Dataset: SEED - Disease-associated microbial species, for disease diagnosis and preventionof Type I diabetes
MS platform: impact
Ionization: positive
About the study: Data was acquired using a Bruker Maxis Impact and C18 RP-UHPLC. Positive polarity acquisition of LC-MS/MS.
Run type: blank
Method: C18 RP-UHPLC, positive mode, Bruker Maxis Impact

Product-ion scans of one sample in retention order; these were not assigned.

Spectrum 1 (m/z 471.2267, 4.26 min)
strong (>30%): 469.2128 471.2256
medium (5-30%): 225.0753 468.2691 289.0984 271.0878 287.1110 468.2350
weak (<5%): 409.2240 245.0726 290.1068 125.0999 285.1201 247.0872 281.1011 267.1251 469.1219 249.0961 233.0816

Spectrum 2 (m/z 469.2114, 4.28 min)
strong (>30%): 469.2115 467.2680
medium (5-30%): 466.2563 225.0780 466.2874 449.2582
weak (<5%): 409.2277 287.1106 351.1869 267.1246 251.1284 245.1432 125.0976 265.1488 301.1005 450.2615 325.1637 245.0747 285.1065 263.0855 209.1165 261.1060 189.1177 289.0994 351.1430 249.0942 167.1099 305.1223 307.1554 333.1319 285.1291 135.0835 281.1005 395.1724 383.1757 151.0759

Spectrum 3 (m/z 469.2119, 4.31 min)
strong (>30%): 469.2105 467.2674
medium (5-30%): 466.2545 449.2585 466.2956 251.1280 267.1217
weak (<5%): 227.1287 285.1265 425.2190 245.1397 409.2275 265.1416 289.0993 351.1795 231.0560 287.1111 249.0923 209.1185 450.2645 163.0768 283.0875 261.1006 451.2371 165.0939 125.0958 309.1711 251.0937 167.0718 257.1067 123.0823 247.0883 267.1636 225.0816 281.0948 139.0767

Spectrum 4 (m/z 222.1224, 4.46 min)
strong (>30%): 131.0037 149.0141 213.0832 167.0261 217.0772 155.0419
medium (5-30%): 98.9778 203.0612 112.9928 176.9837 157.0207 128.9874 175.0291 146.9971 185.0515 199.0674 189.0479 195.0712 193.0405 123.0137 105.0716 93.0727 110.9764 81.0717 145.0172 174.9908 79.0563 165.0088 171.0315 158.9717 137.0294 119.0868 116.9863 215.0617 169.0572 187.0677

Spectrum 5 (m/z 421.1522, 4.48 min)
strong (>30%): 421.1530
medium (5-30%): 419.2448
weak (<5%): 333.1000 335.1880 229.1458 269.1792 229.0701 261.1116 173.1180 109.1013 305.1046 149.1352 105.0343 107.0870 81.0700 125.0985 155.1094 387.2118 222.1223 95.0851 219.0602 149.0616 133.1019 151.1152 147.1165 149.0958 97.1017 189.1171 277.2190 287.1188 418.2382 145.1033 369.1999 247.0894 153.0925 215.0255

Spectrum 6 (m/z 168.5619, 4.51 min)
strong (>30%): 105.0361 84.9614
medium (5-30%): 95.0489 77.0401 102.9719 133.0189 131.0024 112.9933 115.0086 149.0131 151.0282 91.0580 106.0416 97.0047

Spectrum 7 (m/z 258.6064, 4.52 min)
strong (>30%): 105.0346 215.0248 197.0147 163.0775 179.0035
medium (5-30%): 160.9925 106.0384 216.0286 211.0306 229.0415 233.0365 234.9526 245.0720 95.0505 193.0208
weak (<5%): 164.0802 209.0745 149.0147 115.0087 191.0619 131.0037 180.0080 227.0607 175.0075 112.9915 243.0925 198.0191 151.0304 133.0181 161.9961 117.0042

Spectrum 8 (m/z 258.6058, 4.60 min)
strong (>30%): 215.0252 197.0142 105.0349 179.0035
medium (5-30%): 163.0768 160.9936 216.0284 198.0185 233.0337 112.9924 191.0604
weak (<5%): 106.0369 180.0070 189.0462 173.0497 95.0497 207.0547 131.0030 149.0142 234.9562 209.0740 245.0720 133.0191 231.0565

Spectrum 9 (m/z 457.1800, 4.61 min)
strong (>30%): 457.1804 454.2184 263.0826 245.0720 249.0680 301.0984 231.0553 287.0832 455.2230
medium (5-30%): 319.1107 227.0618 305.0951 213.0454 264.0865 227.1290 269.0725 283.0869 261.1121 454.2906 302.0997 245.1404 259.0850 401.1532 125.0965 213.1145 209.0514 195.0348 231.1243
weak (<5%): 250.0705 288.0875 107.0868 232.0611 246.0755 126.0576 215.0237 281.0942

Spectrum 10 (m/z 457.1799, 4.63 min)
strong (>30%): 454.2172 455.2232 457.1819 263.0820
medium (5-30%): 245.0729 249.0669 301.0982 287.0853 231.0558 387.2103 319.1096 369.1964 261.1093 305.0946 227.0614 454.2894 227.1306 125.0973 213.0454 269.1076 287.1216 443.2010
weak (<5%): 313.0990 247.0875 105.0336 209.0777 245.1409 283.0902 213.1147 121.1014 133.1041 210.0797 296.1064 295.0893 163.0753 453.2100

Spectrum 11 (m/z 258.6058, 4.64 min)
strong (>30%): 105.0353 215.0251 197.0138
medium (5-30%): 179.0040 163.0766 160.9931 95.0502 231.0574 234.9521 189.0468
weak (<5%): 106.0382 164.0792 191.0629 149.0121 252.9588 171.0325 233.0380 131.0018 245.0759 115.0071

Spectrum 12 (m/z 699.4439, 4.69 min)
strong (>30%): 387.2095 369.1990
medium (5-30%): 388.2121 353.2337 370.2021 699.4423 367.2120 351.1879
weak (<5%): 385.1945 371.2040 389.2136 287.1205 354.2372

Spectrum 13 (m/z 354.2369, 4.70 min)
strong (>30%): 354.2372 352.2194 247.0880
medium (5-30%): 351.2165 352.1905 229.0760 245.0714 259.0921 217.0755 123.1199 105.0340 81.0727 351.1862 261.1040 269.1085 203.0601 79.0563 273.1034 129.0713 119.0870 149.0960 151.1145 335.2104 213.0832 95.0493 235.0971 125.0988 227.0643 241.0745 185.0507 215.0618 257.1070 219.1059 95.0862 243.0917 135.0817

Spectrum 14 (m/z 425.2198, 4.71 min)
strong (>30%): 425.2205 423.2392
medium (5-30%): 422.2592 247.0871 125.0976 263.0842 369.1989 245.0726 181.0855
weak (<5%): 351.1902 211.0962 269.1347 405.2291 285.1033 403.2046 155.1065 135.0842 325.1658 245.1384 227.0609 387.2126 149.0622 237.1110 133.1039 319.1092 223.1354 257.1126 273.1033 251.1271 217.0798 227.1282 241.0751 283.0897 229.0754 163.1124 261.1096

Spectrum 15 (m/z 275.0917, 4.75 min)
strong (>30%): 234.9536
medium (5-30%): 252.9621 245.0714 216.9449 141.0915 97.0674 201.0450 235.9528 197.0171 209.0484 237.1024 81.0707 189.0501 215.0606 95.0520 231.0602 179.0031 263.0879 98.9765 157.0826 149.0141 105.0346 182.0997 181.0583 257.0707 107.0891 179.0396 230.0765 185.0484 116.9861 247.0888 177.0499 157.0176 167.0262 167.0709 215.0207

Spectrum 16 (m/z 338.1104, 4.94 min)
strong (>30%): 336.1883 338.1088 285.1029 247.0869 335.1842
medium (5-30%): 245.0697 229.0768 263.0812 267.0900 151.0763 336.2245 294.9194 125.0975 149.0618 105.0702 231.0543 107.0852 255.0960 318.2460 193.1234 105.0336 97.0659 217.0728 275.0835 109.1018 150.1302 95.0497 286.1060 119.0848 207.1013 93.0710 135.0795 281.1709 121.0651 271.1227 287.1151

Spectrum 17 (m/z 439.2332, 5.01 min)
strong (>30%): 439.2326 436.2758
medium (5-30%): 437.2530 437.2210 245.0724
weak (<5%): 247.0874 249.1496 263.0837 125.0970 149.0948 285.1333 369.1993 131.0884 227.0607 143.0861 193.1225 163.0746 419.2409 159.1196 195.1025 135.1194 111.0818 319.1043 109.1035 217.0775 259.0867 271.0844 265.1463 321.1679 437.1274 229.0781 197.0778 95.0503 149.0615 353.1566 81.0718

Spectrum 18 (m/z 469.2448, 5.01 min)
strong (>30%): 469.2443 467.2271
medium (5-30%): 466.2520 281.1392 261.1109 267.1205 225.1113 211.0947 263.0821 125.0982 437.2153 247.0859
weak (<5%): 233.0804 259.1537 245.0722 369.1924 301.1031 107.0862 227.1283 449.2545 245.1411 139.1120 203.1295 153.0909 189.1133 268.1201 467.1558 395.2008 121.1025 123.0829 259.0913 249.1055 250.1156 149.0630 385.1911 135.1162

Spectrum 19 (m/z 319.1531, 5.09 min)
strong (>30%): 319.1536
medium (5-30%): 197.1160 217.0744 317.1708 245.0706 95.0841 105.0709 141.0913 105.0337 199.0273
weak (<5%): 247.0861 107.0875 125.0970 215.0255 150.0619 135.0825 123.0816 135.1169 302.1761 93.0719 284.1673 249.0757 197.0146 139.0755 227.0604 181.0548 241.0770 83.0502 121.0296 81.0670 149.0571 187.0717 189.0444 147.1176 133.1020 153.0945

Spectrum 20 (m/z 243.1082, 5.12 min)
strong (>30%): 105.0345 163.0283 227.0595 189.0436 203.0588 215.0234 171.0334 149.0133
medium (5-30%): 197.0135 241.0761 181.0398 215.0607 119.0020 145.0185 209.0501 217.0748 223.0632 160.9924 100.9911 185.0498 211.0650 131.0017 229.0760 221.0683 95.0494 179.0031 95.0852 149.0599 137.0147 193.0398 167.0271 153.0201 157.0173 199.0676 179.0412 98.9785

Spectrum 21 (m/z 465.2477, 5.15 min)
strong (>30%): 465.2477 463.2697
medium (5-30%): 463.2333 149.0604 233.0790 277.0691 249.1097 381.0962 149.0238
weak (<5%): 347.1120 462.2637 403.2080 349.1940 263.0823 129.0534 417.1607 367.1752 351.1827 245.0719 105.0319 387.2104 349.1714 153.0909 305.1353 261.1482 227.1295 321.1661 195.0973 259.0864 145.1044 247.0927 165.0887 399.1512 447.3331 307.1474 265.1039

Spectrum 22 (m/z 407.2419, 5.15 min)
strong (>30%): 407.2420 405.2254
medium (5-30%): 263.0817
weak (<5%): 245.0715 149.0611 367.1794 387.2086 333.2106 105.0330 159.0441 247.0844 151.0737 389.2353 249.1525 207.0972 125.0958 229.0724 97.0651 259.0833 389.1965 349.1703 217.0740 171.1029 273.1047 215.0607 119.0866 173.1329 137.0985 109.1034 153.0877 212.1080 404.2127 221.1189 133.1018 301.0962 351.1859

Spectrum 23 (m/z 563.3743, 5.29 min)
strong (>30%): 563.3743
medium (5-30%): 561.3417
weak (<5%): 227.1275 447.2726 560.3306 261.1086 323.1824 415.2359 363.2141 125.0971 337.1050 213.1128 171.1054 245.1386 505.3183 153.0921 560.2852 321.1676 503.2973 189.1146 385.3078 267.1547 373.1855 419.2396 448.2770 506.3151 263.0825 193.1187 403.2458 335.1826 397.2213

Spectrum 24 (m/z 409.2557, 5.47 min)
strong (>30%): 409.2559
medium (5-30%): 407.2403
weak (<5%): 407.2052 385.1911 245.0653 269.1355 353.2010 367.1770 335.1847 249.1452 259.0889 109.1016 247.0843 263.0785 389.2170 295.1532 205.1209 233.0709 229.0728 285.0999 135.1174 309.1672 241.0770 391.2432 371.2097 81.0719 123.0423 131.0848 349.1773 133.0644 179.1085 231.0551 150.1350 167.1047 406.2246 301.0938

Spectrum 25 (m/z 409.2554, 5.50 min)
strong (>30%): 409.2550
medium (5-30%): 407.2400
weak (<5%): 407.2043 269.1335 367.1794 353.2007 385.1858 263.0810 406.2296 249.1490 227.0611 371.2169 245.1073 283.1574 335.1931 223.1354 389.2239 121.1001 245.0669 145.1013 107.0859 151.1126 99.0456 109.0992 125.0948 149.0576 229.0701 291.1504 81.0692 261.0370 247.0836 259.0844 243.0931 191.1045 233.0673 323.1977

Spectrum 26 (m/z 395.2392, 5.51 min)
strong (>30%): 395.2390 263.0797 245.0689
medium (5-30%): 353.1995 393.2273 227.0597 393.2566 335.1893 133.0641 371.2122
weak (<5%): 246.0729 354.2027 189.0435 264.0868 335.2215 259.1701 393.1879 351.1880 281.0919 371.1777 99.0437 317.1721 209.1180 181.0495 133.1016 247.0820 209.0743 367.1804 217.0737 149.0567 125.0958 223.0880 228.0614 369.1917 263.1662 277.1008

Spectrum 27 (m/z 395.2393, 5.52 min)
strong (>30%): 395.2394 245.0704 263.0791
medium (5-30%): 353.2011 393.2225 393.2583 335.1926 227.0587 133.0655 371.2109 369.1906 249.1450 351.1840
weak (<5%): 209.0773 217.0721 336.1936 264.0827 349.1653 163.0760 133.1010 125.0960 209.0488 209.1153 246.0682 171.0328 135.1171 354.2029 267.1251 123.0798 371.1740 147.1163 337.0976 279.1299 228.0610 95.0505 163.1109

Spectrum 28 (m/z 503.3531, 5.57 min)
strong (>30%): 503.3538
medium (5-30%): 501.2827 501.3357
weak (<5%): 263.0810 261.1074 125.0964 245.0701 417.1602 500.2637 233.0765 163.1117 249.1468 399.1497 335.1786 331.1843 135.1165 301.0922 227.1276 231.0530 251.1215 121.0990 209.0828 213.1668 343.1875 333.2053 149.0948 153.0899 435.1666 165.0902 349.2089 149.1314 389.2119 165.1264 119.0847 255.0890 273.0946

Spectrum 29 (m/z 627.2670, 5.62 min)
strong (>30%): 627.2671 439.1625 457.1728 227.1271
medium (5-30%): 624.3054 453.1776 625.3141 624.0300 213.1118 263.0793 471.1877 401.1442 458.1777 440.1695 301.0966 245.0682 625.2545 454.1836 624.4227 249.0632 436.2025
weak (<5%): 415.1613 231.0530 623.3046 189.1128 228.1284 125.0956 472.1921 133.0856 435.1986 565.2254 625.0301 209.0757 287.0778 542.0111 397.1489

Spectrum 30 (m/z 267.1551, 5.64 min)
strong (>30%): 267.1540
medium (5-30%): 249.1438 265.1375 109.0654 215.0218 227.0570 175.0242 105.0695 165.0215 149.0944 121.0985 93.0689 229.0739 130.9999 171.0306 106.0720 157.1023 187.0282 109.0984 199.0728 95.0849 91.0537 79.0543 255.0906 201.0377 141.0225 155.0391

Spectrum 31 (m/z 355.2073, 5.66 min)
strong (>30%): 355.2083
medium (5-30%): 209.0768 191.0693 259.1209 149.0581 147.0423 105.0329 353.2261 353.1901 217.0762
weak (<5%): 263.0807 135.0791 285.1014 301.0936 245.0682 243.0934 203.0599 227.0609 109.0655 137.0955 247.0814 317.1696 257.0669 125.0970 133.0990 213.0392 233.0692 121.0659 211.1092 107.0860 159.1176 95.0495 215.0932 109.1018 235.0920 119.0860

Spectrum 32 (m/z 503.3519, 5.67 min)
strong (>30%): 503.3536
medium (5-30%): 501.3350 501.2819
weak (<5%): 317.1731 417.1591 435.1706 500.1821 399.1486 301.0949 345.1977 261.1048 97.1005 125.0947 349.1975 245.0660 453.1758 121.1012 105.0333 135.1166 247.0913 265.1406 500.2599 135.0815 319.1824 263.0816 233.0851 245.1358 269.0716 318.1758 291.1920 151.1119 291.1560 277.1055 179.1047 227.1306 111.0434

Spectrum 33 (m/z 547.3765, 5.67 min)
strong (>30%): 547.3763
medium (5-30%): 545.3497
weak (<5%): 337.1012 227.1267 125.0945 544.3332 544.2920 261.1066 189.1098 107.0856 193.1209 245.0692 123.0797 333.1981 233.0752 429.2577 249.1441 257.0747 338.1049 433.2533 307.1556 133.1006 191.1028 245.1376 301.1012 267.1502 213.1117 207.1342 263.0813 348.1464 335.1838 121.0993 391.2126 431.2766 333.1646 249.1110

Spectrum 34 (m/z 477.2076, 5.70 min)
strong (>30%): 477.2083 475.2648 475.2075
medium (5-30%): 355.1682 415.1834 163.0749 257.0967 149.0592 161.0361 361.1273 149.0241 105.0327 245.0699 263.0775 164.0780 474.2906 223.0930
weak (<5%): 301.0928 125.0988 295.1396 373.2156 81.0699 419.1428 299.1021 416.1923 261.1095 359.1216 247.0847 163.1097 177.0288 153.0921 217.0964 147.1145 95.0855 305.1729 362.1294

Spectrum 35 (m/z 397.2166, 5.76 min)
strong (>30%): 397.2185
medium (5-30%): 371.2055 395.1050 119.0848 395.2353 353.2007 245.0686 263.0780 395.1489 201.1467 335.1890 125.0955 227.0547 209.0655 351.1812 369.1951 329.1641 247.0831 300.2861 137.0591 197.0776 282.2764 354.2065 209.1131 227.1245 243.0526 125.0572 135.0810 229.0699 267.1174
weak (<5%): 259.0825 145.0970 155.0692 173.0951 233.0677 241.0727

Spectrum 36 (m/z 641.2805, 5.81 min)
strong (>30%): 641.2808 453.1766 227.1256 471.1867
medium (5-30%): 263.0775 454.1802 245.0679 415.1611 472.1889 639.3331 335.2182 301.0941 228.1296
weak (<5%): 337.2296 455.1827 337.1027 397.1528 638.3705 319.1036 227.0567 638.3333 324.1406 189.1120 125.0944 416.1629 331.1855

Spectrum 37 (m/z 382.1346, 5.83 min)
strong (>30%): 213.0347 382.1317 355.1777
medium (5-30%): 245.0691 335.1465 195.0033 379.2490 380.2487 259.0927 227.0577 243.0976 263.0811 293.2063 214.0385 371.2076 247.0895 351.1766 119.0849 121.0282 259.1642 365.1676 379.2052 165.0875 337.1664 380.2143 107.0842 261.0984 176.9928 229.0739 249.0714 109.1013 337.2089 257.1088 353.1958 95.0838 149.0586

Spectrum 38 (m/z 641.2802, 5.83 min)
strong (>30%): 641.2795 639.3336 335.2177 453.1758 227.1263
medium (5-30%): 337.2327 337.1023 471.1871 638.3774 331.1870 638.3246 355.1741 263.0776 369.1934 454.1793 581.2561 321.2022 125.0942 336.2178 301.0955 199.1439 323.1805 381.1257 295.2232 189.1093 209.1156 291.1964 245.0632 341.1904 245.1415 333.1986 371.2136 228.1288 332.1888 345.1646 324.1403

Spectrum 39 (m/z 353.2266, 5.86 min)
strong (>30%): 353.2250 351.2110 351.1873
medium (5-30%): 335.1905 154.1218 229.0749 121.0258 247.0843 261.1009 93.0698 107.0838 109.1008 135.1139 231.0890 105.0336 291.1917 81.0697 163.0739 149.0941 111.0798 121.0993 209.0766 133.1004 287.1155 245.0693 204.0285 259.0868 135.0791 151.1099 179.0708 333.1732 217.0726 249.0640 91.0540 227.0534 145.0989

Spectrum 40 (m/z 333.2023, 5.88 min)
strong (>30%): 333.1996 149.0581 331.1862 105.0334
medium (5-30%): 247.0815 217.0728 245.0644 150.0604 109.1001 229.0719 263.0775 113.0960 203.0565 231.0549 241.0678 147.1149 285.0983 231.0852 331.1507 121.0997 93.0704 189.0429 213.0835 95.0855 185.0458 135.1131 106.0347 149.0070 155.0373 149.0965 233.0727 243.0895 128.9858 119.0850 133.0981 277.0912
